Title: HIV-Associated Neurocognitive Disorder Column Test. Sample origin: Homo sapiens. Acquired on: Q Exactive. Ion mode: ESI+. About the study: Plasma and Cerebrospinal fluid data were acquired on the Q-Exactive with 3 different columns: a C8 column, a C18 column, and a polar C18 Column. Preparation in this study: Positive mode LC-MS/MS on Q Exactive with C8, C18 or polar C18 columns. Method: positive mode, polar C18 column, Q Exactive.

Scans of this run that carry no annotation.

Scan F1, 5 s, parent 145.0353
145.0354 11
122.0194 100
121.9663 11
97.0078 8

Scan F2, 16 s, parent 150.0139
150.0139 62
120.0033 100
62.9822 74

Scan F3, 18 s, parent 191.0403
191.0404 100
173.0298 21
62.9822 4

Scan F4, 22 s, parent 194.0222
194.0223 100
188.9246 76
170.9141 16
154.0247 6
153.0408 39
148.0619 4
146.0269 4
135.0441 26
105.0006 3
58.0656 7

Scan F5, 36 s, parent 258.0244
227.0058 100
225.0443 24
211.9948 11
211.0286 14
209.9790 4
199.9948 58
199.0106 6
193.0180 12
183.9998 9
183.0336 50
182.0257 22
168.0227 4
167.0388 11
156.0228 8
140.9993 4
126.0121 45
125.0043 16

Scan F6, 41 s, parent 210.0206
210.0207 30
191.9350 3
182.0257 20
155.0152 4
133.0068 6
127.0200 100
126.0121 45
87.0013 11
72.0321 9
71.0243 3
60.9985 32
59.9907 36
57.0214 26

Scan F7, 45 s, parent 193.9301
193.9301 54
188.9246 100
170.9730 5
170.9140 19
135.0441 48
58.0656 17

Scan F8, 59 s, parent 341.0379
295.0082 40
294.0003 84
275.9898 100
262.9820 50
262.0297 8
250.0114 8
249.0037 9
247.9948 6
244.0184 6
220.9846 12
202.0289 4
184.0064 31
172.9532 11
165.9961 25
156.0228 13
144.0227 29
140.9999 6
138.0009 25
132.0813 10
126.0123 35
125.0042 21
116.0282 8

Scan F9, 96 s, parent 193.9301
193.9301 32
188.9245 76
170.9732 8
170.9140 11
141.9703 5
135.0440 100
107.0490 5
58.0656 31

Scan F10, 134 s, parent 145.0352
145.0352 11
122.0193 100
121.9662 10
97.0077 7

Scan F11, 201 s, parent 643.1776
467.1454 100
383.1133 41
360.0917 6
342.0807 11
301.0547 7
276.0587 5
273.0600 13
258.0488 36
248.0645 4
230.0534 4
190.0588 21

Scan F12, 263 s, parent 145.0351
145.0354 12
122.0193 100
121.9663 31
97.0077 9
62.9295 5
